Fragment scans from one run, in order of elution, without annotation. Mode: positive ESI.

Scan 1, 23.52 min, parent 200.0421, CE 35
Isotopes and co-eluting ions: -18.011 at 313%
[132.966] 25 | [136.000] 45 | [150.976] 38 | [154.010] 54 | [159.016] 40 | [168.987] 20 | [176.026] 13 | [176.980] 19 | [177.026] 100 | [194.987] 41

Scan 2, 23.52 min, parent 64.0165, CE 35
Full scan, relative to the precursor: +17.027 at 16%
[52.178] 93 | [52.790] 100 | [57.372] 91 | [61.557] 86

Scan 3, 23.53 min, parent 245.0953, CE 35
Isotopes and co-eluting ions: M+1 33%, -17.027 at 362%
[128.953] 86 | [141.001] 21 | [154.998] 24 | [178.014] 32 | [178.022] 30 | [209.187] 14 | [211.001] 26 | [218.955] 100 | [226.930] 15 | [234.964] 16

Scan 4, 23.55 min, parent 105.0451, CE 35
[70.040] 62 | [70.065] 59 | [73.052] 72 | [73.081] 54 | [87.056] 100 | [95.926] 53 | [105.045] 57

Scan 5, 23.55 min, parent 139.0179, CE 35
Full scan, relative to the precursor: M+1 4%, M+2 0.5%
[56.966] 100 | [60.086] 11 | [83.985] 10 | [94.131] 10 | [97.992] 32 | [114.897] 12 | [116.002] 51 | [134.012] 53

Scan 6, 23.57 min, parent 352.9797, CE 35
[73.049] 23 | [73.076] 18 | [192.989] 96 | [211.000] 100 | [216.006] 95 | [234.016] 44 | [239.021] 22 | [253.216] 21 | [257.934] 24 | [301.983] 29

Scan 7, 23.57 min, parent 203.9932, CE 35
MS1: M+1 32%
[136.988] 5 | [136.997] 3 | [154.998] 100 | [160.004] 7 | [173.009] 27 | [178.014] 65 | [180.909] 12 | [180.992] 3 | [198.920] 10 | [198.988] 4

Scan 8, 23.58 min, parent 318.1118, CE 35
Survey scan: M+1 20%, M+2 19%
[230.033] 13 | [248.044] 39 | [254.033] 22 | [270.064] 13 | [272.043] 16 | [272.080] 17 | [288.075] 13 | [290.091] 73 | [295.096] 70 | [313.107] 100

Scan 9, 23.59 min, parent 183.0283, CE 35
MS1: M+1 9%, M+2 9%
[118.986] 3 | [134.999] 3 | [136.000] 3 | [136.996] 77 | [153.010] 3 | [154.010] 4 | [155.007] 100 | [160.012] 30 | [160.063] 3 | [178.023] 45

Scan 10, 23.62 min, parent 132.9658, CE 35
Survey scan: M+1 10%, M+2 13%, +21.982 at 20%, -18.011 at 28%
[52.943] 49 | [72.082] 81 | [73.085] 47 | [88.022] 57 | [132.966] 100

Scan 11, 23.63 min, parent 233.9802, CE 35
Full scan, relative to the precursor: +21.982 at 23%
[128.954] 35 | [144.993] 25 | [192.954] 39 | [210.964] 100 | [214.852] 32 | [214.865] 13 | [223.754] 4 | [228.954] 7 | [228.966] 13 | [228.976] 11

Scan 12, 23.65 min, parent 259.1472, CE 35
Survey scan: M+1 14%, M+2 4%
[209.967] 81 | [212.962] 21 | [212.976] 100 | [212.989] 97 | [219.103] 77 | [230.933] 24 | [230.999] 22 | [231.086] 19 | [235.992] 69 | [236.005] 46

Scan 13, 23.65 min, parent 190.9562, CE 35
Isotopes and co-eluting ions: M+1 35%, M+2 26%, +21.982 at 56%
[50.053] 2 | [70.086] 2 | [81.905] 2 | [151.984] 2 | [190.956] 100

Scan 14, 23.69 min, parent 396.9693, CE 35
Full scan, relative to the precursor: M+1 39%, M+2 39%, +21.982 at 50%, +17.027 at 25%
[79.973] 35 | [129.863] 35 | [155.948] 40 | [192.990] 60 | [211.000] 57 | [216.006] 65 | [234.016] 87 | [326.886] 92 | [369.911] 45 | [370.899] 100

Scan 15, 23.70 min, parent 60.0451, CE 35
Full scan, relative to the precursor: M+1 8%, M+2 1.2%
[60.045] 100

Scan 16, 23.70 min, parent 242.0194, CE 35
[151.977] 18 | [194.987] 19 | [195.988] 100 | [212.998] 25 | [213.989] 18 | [213.999] 96 | [218.966] 63 | [219.004] 47 | [236.968] 13 | [237.015] 49

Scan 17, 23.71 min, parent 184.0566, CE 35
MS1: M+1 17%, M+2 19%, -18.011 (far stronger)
[117.051] 67 | [118.035] 42 | [135.062] 59 | [136.045] 47 | [137.997] 87 | [155.007] 42 | [156.008] 100 | [161.041] 91 | [179.024] 50 | [179.051] 38

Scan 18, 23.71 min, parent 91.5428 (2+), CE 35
[58.296] 19 | [73.081] 20 | [80.035] 90 | [89.040] 24 | [89.268] 18 | [93.272] 19 | [100.025] 100 | [117.413] 19 | [118.035] 81 | [151.388] 20

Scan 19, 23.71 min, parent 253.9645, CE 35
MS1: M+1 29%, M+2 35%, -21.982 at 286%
[69.931] 4 | [73.881] 5 | [187.985] 5 | [212.938] 100 | [226.932] 6 | [230.949] 100 | [248.947] 48 | [253.965] 5

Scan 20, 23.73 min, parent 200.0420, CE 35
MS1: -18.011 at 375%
[132.966] 19 | [136.000] 41 | [150.976] 60 | [154.010] 53 | [159.016] 47 | [168.987] 15 | [176.025] 13 | [176.981] 17 | [177.026] 100 | [194.987] 35

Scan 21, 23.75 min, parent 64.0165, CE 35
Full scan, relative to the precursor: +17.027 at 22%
[51.470] 74 | [54.046] 100 | [57.239] 82 | [59.758] 78

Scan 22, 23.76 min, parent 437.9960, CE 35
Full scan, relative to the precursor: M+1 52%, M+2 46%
[62.204] 28 | [65.051] 33 | [83.473] 34 | [91.725] 27 | [133.217] 33 | [247.641] 32 | [274.960] 100 | [275.705] 30

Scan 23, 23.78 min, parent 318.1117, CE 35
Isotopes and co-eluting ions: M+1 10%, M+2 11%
[230.033] 14 | [248.044] 45 | [254.033] 25 | [270.064] 17 | [272.044] 15 | [272.080] 15 | [288.075] 18 | [290.090] 72 | [295.096] 68 | [313.106] 100

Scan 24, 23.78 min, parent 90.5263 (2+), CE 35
[50.016] 4 | [56.966] 52 | [63.509] 4 | [67.511] 21 | [72.045] 4 | [72.081] 100 | [73.085] 5 | [76.516] 17 | [79.019] 15 | [88.024] 17

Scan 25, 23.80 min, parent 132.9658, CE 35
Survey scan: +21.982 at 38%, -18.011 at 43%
[50.958] 56 | [67.002] 64 | [69.996] 77 | [72.081] 56 | [72.981] 53 | [73.033] 54 | [85.940] 61 | [88.022] 73 | [105.070] 100 | [125.019] 58

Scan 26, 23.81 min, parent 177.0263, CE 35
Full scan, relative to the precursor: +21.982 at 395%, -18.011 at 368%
[67.974] 3 | [103.062] 3 | [121.029] 6 | [135.992] 4 | [136.000] 6 | [149.023] 100 | [151.978] 4 | [154.010] 10 | [159.016] 6 | [177.027] 13

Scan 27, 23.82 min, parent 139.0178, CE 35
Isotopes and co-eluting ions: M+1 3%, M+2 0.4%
[56.966] 100 | [64.887] 14 | [67.995] 12 | [69.102] 12 | [94.080] 12 | [97.992] 37 | [116.002] 79 | [116.064] 12 | [134.012] 77

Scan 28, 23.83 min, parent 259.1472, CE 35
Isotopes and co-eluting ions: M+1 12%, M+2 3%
[192.004] 29 | [209.968] 51 | [212.978] 100 | [212.989] 93 | [218.159] 54 | [218.172] 60 | [230.933] 35 | [235.992] 70 | [236.005] 63 | [253.980] 29

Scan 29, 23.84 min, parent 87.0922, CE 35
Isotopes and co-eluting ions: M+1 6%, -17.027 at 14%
[53.039] 4 | [58.066] 2 | [59.061] 1 | [70.066] 100 | [87.092] 21

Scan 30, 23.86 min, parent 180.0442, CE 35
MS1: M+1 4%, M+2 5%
[116.989] 4 | [134.999] 85 | [153.009] 100 | [155.014] 2 | [158.015] 32 | [176.025] 49

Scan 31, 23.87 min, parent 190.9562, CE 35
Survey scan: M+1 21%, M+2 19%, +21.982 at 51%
[50.070] 2 | [59.050] 3 | [76.083] 2 | [99.064] 2 | [133.177] 2 | [173.166] 2 | [184.982] 2 | [190.956] 100

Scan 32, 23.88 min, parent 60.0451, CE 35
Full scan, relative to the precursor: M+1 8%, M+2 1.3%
[60.045] 100

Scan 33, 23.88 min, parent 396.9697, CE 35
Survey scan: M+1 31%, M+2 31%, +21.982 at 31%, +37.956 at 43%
[70.079] 48 | [79.876] 47 | [176.977] 47 | [192.990] 100 | [211.000] 64 | [216.005] 77 | [234.016] 85 | [301.979] 88 | [326.886] 84 | [370.899] 92

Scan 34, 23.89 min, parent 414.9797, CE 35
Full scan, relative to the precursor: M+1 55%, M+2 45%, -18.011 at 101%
[188.999] 23 | [214.263] 78 | [251.981] 81 | [268.009] 23 | [274.960] 67 | [274.996] 30 | [301.992] 100 | [333.725] 22 | [344.884] 28 | [362.896] 30

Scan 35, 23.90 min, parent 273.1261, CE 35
[223.218] 100 | [264.924] 61 | [267.958] 74

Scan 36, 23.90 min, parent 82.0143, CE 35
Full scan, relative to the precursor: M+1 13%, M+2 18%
[56.966] 2 | [58.999] 2 | [62.025] 4 | [71.030] 100 | [77.009] 3 | [80.035] 25 | [82.014] 4

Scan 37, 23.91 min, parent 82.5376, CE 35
[62.025] 4 | [71.030] 100 | [80.035] 23

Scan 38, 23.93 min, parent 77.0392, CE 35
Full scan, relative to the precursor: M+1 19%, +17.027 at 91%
[50.016] 25 | [51.024] 100 | [53.039] 16 | [63.129] 5 | [63.638] 5 | [67.076] 6 | [69.886] 5 | [72.880] 5 | [72.914] 5 | [77.039] 87

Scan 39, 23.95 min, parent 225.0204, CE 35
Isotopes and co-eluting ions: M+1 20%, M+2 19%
[96.081] 6 | [134.999] 61 | [153.009] 70 | [158.015] 83 | [176.025] 100 | [179.005] 9 | [181.031] 6 | [199.042] 10 | [208.181] 5 | [219.857] 6

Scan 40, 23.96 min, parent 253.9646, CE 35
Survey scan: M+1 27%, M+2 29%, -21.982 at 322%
[50.063] 4 | [73.023] 3 | [212.938] 78 | [230.949] 100 | [248.947] 36 | [253.965] 9

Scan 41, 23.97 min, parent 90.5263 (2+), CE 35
[56.966] 45 | [60.045] 4 | [67.511] 22 | [70.066] 5 | [72.045] 3 | [72.081] 100 | [73.085] 6 | [76.516] 17 | [79.019] 18 | [88.024] 13

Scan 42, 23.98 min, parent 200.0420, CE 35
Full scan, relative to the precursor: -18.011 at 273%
[132.966] 36 | [135.999] 37 | [150.976] 55 | [154.011] 43 | [159.016] 40 | [168.987] 16 | [176.980] 23 | [176.989] 15 | [177.026] 100 | [194.987] 40

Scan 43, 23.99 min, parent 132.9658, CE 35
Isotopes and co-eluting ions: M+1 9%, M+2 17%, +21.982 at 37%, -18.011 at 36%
[72.082] 100 | [76.021] 74 | [91.919] 72 | [110.959] 71 | [127.940] 71

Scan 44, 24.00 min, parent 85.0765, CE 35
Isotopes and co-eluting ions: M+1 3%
[58.066] 17 | [68.050] 9 | [85.077] 100

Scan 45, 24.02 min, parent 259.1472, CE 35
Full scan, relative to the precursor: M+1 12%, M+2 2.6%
[59.018] 13 | [135.985] 13 | [173.993] 14 | [209.968] 44 | [212.976] 39 | [212.989] 44 | [216.835] 100 | [235.970] 14 | [235.992] 39 | [236.004] 26

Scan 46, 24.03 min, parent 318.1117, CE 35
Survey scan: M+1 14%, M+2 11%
[215.822] 18 | [248.044] 45 | [254.033] 23 | [270.065] 18 | [272.043] 15 | [272.080] 16 | [288.075] 16 | [290.090] 73 | [295.096] 73 | [313.106] 100

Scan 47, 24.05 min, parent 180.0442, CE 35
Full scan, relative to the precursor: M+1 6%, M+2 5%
[116.989] 3 | [134.999] 82 | [153.009] 100 | [155.014] 1 | [158.015] 28 | [176.025] 45

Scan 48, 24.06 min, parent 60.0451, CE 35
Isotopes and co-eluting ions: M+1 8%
[60.045] 100

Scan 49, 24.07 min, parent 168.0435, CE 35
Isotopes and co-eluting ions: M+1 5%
[84.012] 6 | [100.025] 3 | [102.022] 64 | [104.002] 3 | [120.033] 62 | [122.012] 23 | [140.022] 15 | [145.028] 100 | [163.038] 31 | [168.044] 4

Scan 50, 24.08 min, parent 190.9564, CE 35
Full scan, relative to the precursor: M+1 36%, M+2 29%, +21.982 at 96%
[60.679] 4 | [64.532] 4 | [70.079] 3 | [79.764] 4 | [83.311] 4 | [88.706] 4 | [177.615] 4 | [190.956] 100

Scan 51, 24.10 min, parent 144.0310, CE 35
[88.076] 100 | [91.969] 65 | [114.052] 67

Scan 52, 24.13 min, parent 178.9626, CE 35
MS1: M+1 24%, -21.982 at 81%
[55.950] 5 | [62.024] 5 | [62.026] 5 | [62.983] 55 | [64.057] 6 | [67.992] 5 | [115.012] 6 | [137.082] 7 | [147.997] 6 | [178.963] 100

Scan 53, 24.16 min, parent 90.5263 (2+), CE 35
[56.966] 52 | [60.045] 7 | [67.511] 25 | [70.066] 5 | [72.081] 100 | [73.085] 7 | [76.516] 30 | [79.018] 14 | [85.521] 5 | [88.024] 12

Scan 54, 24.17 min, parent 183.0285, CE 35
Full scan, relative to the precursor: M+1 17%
[134.999] 4 | [136.000] 3 | [136.996] 77 | [142.052] 4 | [153.009] 4 | [154.010] 5 | [155.007] 100 | [160.012] 29 | [160.063] 8 | [178.023] 47

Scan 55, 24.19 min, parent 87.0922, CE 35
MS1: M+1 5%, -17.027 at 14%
[53.039] 3 | [58.066] 3 | [59.061] 1 | [70.066] 100 | [87.092] 28

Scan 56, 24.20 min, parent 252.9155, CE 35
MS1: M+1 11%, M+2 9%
[62.982] 1 | [128.954] 100 | [200.957] 1 | [226.936] 25

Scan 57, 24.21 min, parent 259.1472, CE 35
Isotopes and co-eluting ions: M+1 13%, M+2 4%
[54.051] 25 | [102.014] 28 | [106.997] 28 | [144.914] 29 | [184.909] 28 | [220.004] 100

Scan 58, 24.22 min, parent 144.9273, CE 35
[67.959] 8 | [70.031] 9 | [97.008] 10 | [121.966] 50 | [140.014] 22 | [144.928] 100

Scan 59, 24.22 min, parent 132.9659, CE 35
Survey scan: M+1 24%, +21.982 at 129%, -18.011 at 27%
[55.055] 79 | [72.081] 76 | [82.923] 81 | [88.022] 100

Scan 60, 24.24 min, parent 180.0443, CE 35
[56.966] 8 | [57.071] 5 | [62.982] 7 | [97.992] 12 | [116.002] 31 | [134.012] 100 | [152.023] 28 | [153.009] 6 | [156.981] 12 | [174.992] 27

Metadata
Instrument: Q Exactive
Method: HILIC positive mode DDA
Time: 12 hours
Latitude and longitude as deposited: 48.15 N, 123.01 W
Treatment: 13C7,15N-labelled homarine
Setting: Puget Sound seawater, 8 m depth, summer
Dose: 90 nM
Material: marine particulate matter on filter
Dataset: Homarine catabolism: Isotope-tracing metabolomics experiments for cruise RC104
